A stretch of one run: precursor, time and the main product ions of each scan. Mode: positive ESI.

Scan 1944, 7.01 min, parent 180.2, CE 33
131.8  65; 133.0  733; 134.0  1000; 134.9  203; 146.9  23; 151.0  32; 152.0  21; 160.8  91; 161.9  122; 163.0  535

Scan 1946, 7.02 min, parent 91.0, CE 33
62.0  49; 72.9  37; 73.9  24; 90.9  1000

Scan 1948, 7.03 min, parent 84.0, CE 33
83.9  1000

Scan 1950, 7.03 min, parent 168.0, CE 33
83.9  95; 84.9  38; 108.8  35; 120.9  217; 121.9  201; 122.9  92; 132.0  39; 134.9  89; 138.9  168; 140.0  310; 148.9  319; 149.9  1000; 151.0  635; 168.0  39

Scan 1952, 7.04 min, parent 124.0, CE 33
67.8  99; 106.0  50; 106.9  1000; 123.9  708

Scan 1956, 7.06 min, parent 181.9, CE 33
133.0  523; 133.9  1000; 135.0  396; 136.0  44; 161.9  26; 163.0  55; 163.9  143

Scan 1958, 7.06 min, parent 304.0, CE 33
111.0  22; 199.1  183; 285.6  45; 286.2  104; 287.0  1000

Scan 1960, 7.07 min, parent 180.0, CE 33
123.0  46; 132.0  146; 132.9  1000; 133.9  962; 135.1  304; 145.0  27; 146.9  49; 148.0  27; 151.0  105; 151.9  37; 160.9  149; 162.0  261; 163.0  960; 180.1  48

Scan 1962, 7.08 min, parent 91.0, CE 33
71.9  24; 72.8  53; 90.9  1000

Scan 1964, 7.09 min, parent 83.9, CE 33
84.0  1000

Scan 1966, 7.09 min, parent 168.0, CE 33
83.9  122; 84.9  36; 121.0  238; 122.1  176; 123.0  80; 125.0  36; 131.9  45; 134.9  40; 138.9  159; 140.0  277; 149.0  331; 150.0  1000; 151.1  681; 168.0  43

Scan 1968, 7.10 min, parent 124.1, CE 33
67.8  94; 106.0  41; 106.9  1000; 124.0  713

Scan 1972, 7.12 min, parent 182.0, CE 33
133.0  478; 134.0  1000; 135.0  373; 136.0  54; 162.0  31; 163.1  59; 163.8  191; 165.1  31

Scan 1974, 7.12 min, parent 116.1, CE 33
83.9  1000; 86.9  30; 87.9  26; 96.8  81; 97.9  29; 98.9  20; 116.0  688

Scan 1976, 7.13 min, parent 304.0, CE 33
199.1  183; 285.3  28; 286.3  176; 287.0  1000

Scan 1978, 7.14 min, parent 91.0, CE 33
73.0  39; 90.9  1000

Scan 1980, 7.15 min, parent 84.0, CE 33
83.8  1000

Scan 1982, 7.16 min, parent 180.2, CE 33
131.9  66; 133.0  674; 134.0  1000; 134.9  239; 151.0  30; 161.0  79; 162.0  129; 162.9  456; 180.0  22

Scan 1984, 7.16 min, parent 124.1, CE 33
67.8  99; 106.9  1000; 123.9  674

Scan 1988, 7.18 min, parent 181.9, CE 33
133.1  511; 134.1  1000; 135.0  394; 136.0  50; 162.1  38; 163.3  81; 163.9  165

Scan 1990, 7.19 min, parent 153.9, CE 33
106.8  37; 109.0  27; 125.0  61; 126.0  36; 135.0  252; 135.8  1000; 136.8  45; 154.0  42

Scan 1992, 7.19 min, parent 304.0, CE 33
198.6  22; 199.2  154; 285.1  30; 286.2  107; 286.9  1000

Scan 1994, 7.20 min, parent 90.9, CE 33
89.9  1000; 90.9  169

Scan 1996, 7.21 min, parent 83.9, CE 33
83.9  1000

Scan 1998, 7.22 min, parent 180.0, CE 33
123.1  43; 132.2  242; 133.0  1000; 134.0  907; 135.0  313; 136.0  23; 145.0  21; 147.0  61; 151.0  120; 152.1  43; 160.9  218; 162.1  345; 163.0  995; 180.1  54

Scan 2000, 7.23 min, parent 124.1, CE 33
68.0  85; 107.0  1000; 123.9  682

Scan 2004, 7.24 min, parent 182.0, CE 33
133.0  470; 134.0  1000; 134.9  399; 136.0  54; 161.9  34; 163.0  56; 163.9  269; 165.0  32

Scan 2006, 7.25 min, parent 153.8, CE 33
107.0  41; 125.0  51; 125.9  29; 134.9  257; 135.9  1000; 137.1  42; 154.0  37

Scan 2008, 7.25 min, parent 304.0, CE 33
199.1  181; 285.2  33; 286.1  86; 286.8  1000

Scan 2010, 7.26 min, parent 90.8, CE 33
72.8  62; 90.9  1000

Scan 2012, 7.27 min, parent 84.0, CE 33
83.0  20; 83.9  1000

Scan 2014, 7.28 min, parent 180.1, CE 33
132.0  79; 133.0  699; 134.0  1000; 135.0  239; 151.0  37; 160.9  95; 161.9  125; 163.1  440; 180.0  33

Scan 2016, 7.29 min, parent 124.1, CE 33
56.8  22; 67.9  103; 94.9  23; 106.4  256; 107.1  1000; 123.9  933

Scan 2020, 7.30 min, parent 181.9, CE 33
133.0  483; 134.0  1000; 135.0  398; 136.0  49; 161.0  22; 162.0  30; 163.1  62; 163.9  127

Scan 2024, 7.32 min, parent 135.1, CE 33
73.9  8; 89.0  197; 90.9  5; 105.7  11; 106.8  55; 107.9  14; 116.0  22; 116.9  52; 117.9  82; 135.0  1000

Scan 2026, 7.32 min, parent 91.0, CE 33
89.9  1000; 90.9  231

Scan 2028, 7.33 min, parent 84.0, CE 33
82.9  18; 83.8  1000

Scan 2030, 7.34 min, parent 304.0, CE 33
111.0  24; 199.0  208; 285.1  29; 286.3  156; 287.0  1000

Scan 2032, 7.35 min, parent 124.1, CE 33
56.8  21; 67.9  95; 107.0  1000; 123.9  748

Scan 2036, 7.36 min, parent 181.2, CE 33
133.0  597; 134.0  1000; 135.1  344; 136.0  38; 162.1  63; 163.0  147; 164.0  34

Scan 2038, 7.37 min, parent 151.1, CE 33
88.9  28; 107.0  26; 121.9  154; 122.9  1000; 124.0  155; 131.8  202; 132.9  188; 134.0  31; 150.9  312

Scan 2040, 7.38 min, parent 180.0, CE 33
123.1  33; 131.9  125; 133.0  899; 134.0  1000; 135.0  308; 136.0  22; 146.9  22; 151.0  76; 152.0  43; 160.9  162; 161.9  212; 163.0  660; 180.0  41

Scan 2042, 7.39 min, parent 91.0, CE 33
72.9  46; 90.8  1000

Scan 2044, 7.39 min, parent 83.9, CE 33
83.9  1000

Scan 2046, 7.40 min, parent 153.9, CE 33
107.0  48; 125.0  58; 126.0  41; 135.1  255; 135.8  1000; 137.1  40; 153.9  46

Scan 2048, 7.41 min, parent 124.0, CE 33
67.9  103; 95.0  20; 106.2  73; 106.8  1000; 124.0  752

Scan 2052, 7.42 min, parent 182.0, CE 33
132.9  474; 133.9  1000; 135.0  377; 136.0  55; 161.9  36; 163.1  58; 163.9  167

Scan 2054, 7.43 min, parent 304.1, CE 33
110.9  22; 199.1  202; 285.0  34; 286.3  176; 287.0  1000

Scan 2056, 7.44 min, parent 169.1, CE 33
122.1  38; 123.0  53; 125.0  20; 140.1  90; 141.1  1000; 150.0  136; 150.9  402; 152.0  178

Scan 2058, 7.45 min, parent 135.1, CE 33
88.1  11; 89.0  209; 91.0  7; 106.1  14; 106.8  60; 107.7  25; 115.9  22; 116.9  57; 118.0  72; 135.0  1000

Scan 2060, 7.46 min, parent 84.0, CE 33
82.9  14; 83.8  1000

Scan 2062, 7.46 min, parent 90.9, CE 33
72.9  32; 90.8  1000

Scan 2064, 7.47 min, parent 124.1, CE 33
56.8  23; 68.0  85; 94.9  21; 106.9  1000; 123.9  732

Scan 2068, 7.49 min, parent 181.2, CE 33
131.9  30; 133.0  544; 134.0  1000; 134.9  306; 136.0  35; 161.0  20; 161.9  62; 163.0  155; 164.0  26

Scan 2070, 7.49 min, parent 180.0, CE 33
123.1  35; 132.0  137; 133.0  958; 134.0  1000; 135.0  322; 137.1  23; 146.9  39; 148.0  23; 151.0  83; 151.9  41; 160.9  198; 161.9  235; 163.0  801; 179.9  32

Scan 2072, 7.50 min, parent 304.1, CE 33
111.1  21; 199.1  186; 284.9  29; 286.2  186; 286.9  1000

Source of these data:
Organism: Nicotiana tabacum
Strain: White Burley
Material: leaf
Method: LC-MS positive ion mode, Thermo LTQ
Data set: M-CMV infected Nicotiana tabacum
